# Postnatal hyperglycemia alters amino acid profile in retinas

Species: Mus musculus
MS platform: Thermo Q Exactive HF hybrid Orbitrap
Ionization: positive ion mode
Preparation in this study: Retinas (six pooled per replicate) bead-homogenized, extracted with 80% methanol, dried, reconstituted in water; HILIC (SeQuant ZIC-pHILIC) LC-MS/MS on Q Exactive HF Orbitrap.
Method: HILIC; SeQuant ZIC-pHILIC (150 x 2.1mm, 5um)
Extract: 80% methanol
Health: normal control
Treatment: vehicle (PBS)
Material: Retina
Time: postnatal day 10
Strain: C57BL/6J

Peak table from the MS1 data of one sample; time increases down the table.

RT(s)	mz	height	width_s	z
1151	212.1514	3.4e4	16	-
1153	359.1637	1.6e5	19	1
1153	177.1088	1.6e5	26	-
1153	315.2000	1.1e5	18	-
1153	257.9323	1.0e5	22	-
1153	226.0859	8.1e4	31	-
1153	257.1526	5.2e4	34	1
1153	353.1468	4.9e4	22	-
1153	366.2146	4.3e4	20	-
1153	527.2518	3.7e4	15	-
1153	112.0761	3.6e4	27	-
1153	101.1079	3.1e4	23	-
1154	147.1448	2.9e5	13	1
1154	148.1098	1.8e5	22	1
1154	154.1236	1.1e5	20	-
1154	130.0593	7.7e4	11	-
1154	84.0673	3.2e4	22	-
1154	212.0386	3.2e4	38	-
1155	90.0952	2.6e5	24	-
1155	225.0519	5.5e4	37	-
1155	289.0438	3.9e4	34	-
1157	147.1454	2.7e5	5	1
1157	289.0531	7.8e4	34	-
1157	199.0906	5.7e4	30	-
1157	199.1165	3.8e4	24	-
1161	99.0922	9.7e4	19	-
1162	102.0918	1.2e5	26	-
1162	147.0813	1.2e5	8	-
1165	337.8988	1.2e5	18	-
1165	128.0709	1.2e5	33	-
1165	100.0762	7.8e4	29	-
1165	354.9254	6.7e4	18	-
1168	342.8543	3.5e4	16	-
1168	364.8363	3.3e4	18	-
1176	252.1627	1.5e5	22	2
1183	220.9253	4.3e4	194	-
1187	142.9482	2.0e5	219	-
1190	164.9301	1.5e5	270	-
1190	175.1594	7.4e4	7	-
1191	186.9119	5.1e4	277	-
1191	217.9501	4.2e4	191	-
1191	218.9841	3.2e4	182	-
1193	175.1602	1.6e5	7	-
1198	175.1614	2.8e5	8	-
1198	175.0778	2.8e5	14	-
1201	175.2441	3.8e4	7	-
1204	175.1599	3.3e5	8	1
1205	319.0298	3.2e4	28	-
1206	175.0765	3.9e5	7	1
1206	177.1229	1.5e5	31	-
1208	158.0924	1.5e5	28	-
1208	349.2303	1.4e5	16	-
1209	276.0740	4.5e4	23	-
1210	219.0826	2.9e5	24	1
1210	219.1085	2.8e5	24	-
1210	207.1090	1.3e5	25	-
1210	259.0750	5.7e4	23	-
1210	112.0873	5.6e4	96	-
1210	229.1167	5.4e4	24	-
1210	241.0643	3.4e4	23	-
1211	116.0709	2.6e5	35	-
1211	386.2065	1.3e5	20	1
1211	184.1301	9.9e4	29	-
1211	359.2388	7.3e4	20	-
1211	254.0920	6.2e4	24	-
1211	233.9146	3.5e4	108	-
1211	317.0593	3.2e4	24	-
1214	229.0908	5.6e4	20	-
1214	295.0775	3.3e4	24	-
1215	130.0976	3.8e5	29	1
1215	175.0770	3.8e5	16	-
1215	180.0444	1.5e5	506	1
1215	185.0811	9.4e4	21	-
1215	188.1756	5.6e4	137	-
1217	175.1583	7.8e4	7	-
1219	127.0980	1.5e5	31	-
1219	138.1054	5.6e4	24	-
1219	70.0659	4.7e4	45	-
1223	185.1731	6.5e4	7	-
1223	162.9844	5.0e4	548	-
1225	185.0829	4.2e4	25	-
1236	175.0783	4.1e4	15	-
1243	96.9579	7.2e4	250	-
1244	239.9319	4.1e4	216	-
1278	164.9206	9.0e4	269	-
1278	382.3162	3.9e4	276	-
1279	162.9291	1.4e5	266	-
1297	203.9556	1.2e5	268	-
1309	142.9387	7.1e4	189	-
1329	157.1700	1.0e5	105	-
1330	157.0285	3.2e4	219	-
1331	97.9919	2.9e5	429	-
1331	105.1027	3.9e4	271	-
1342	137.9839	1.8e5	247	-
1348	193.0947	3.2e4	183	-
1352	136.9499	6.7e4	218	-
1352	197.0168	3.9e4	196	-
1373	143.0397	1.9e5	223	-
1378	119.0399	9.9e4	201	-
1392	202.9215	2.6e5	229	-
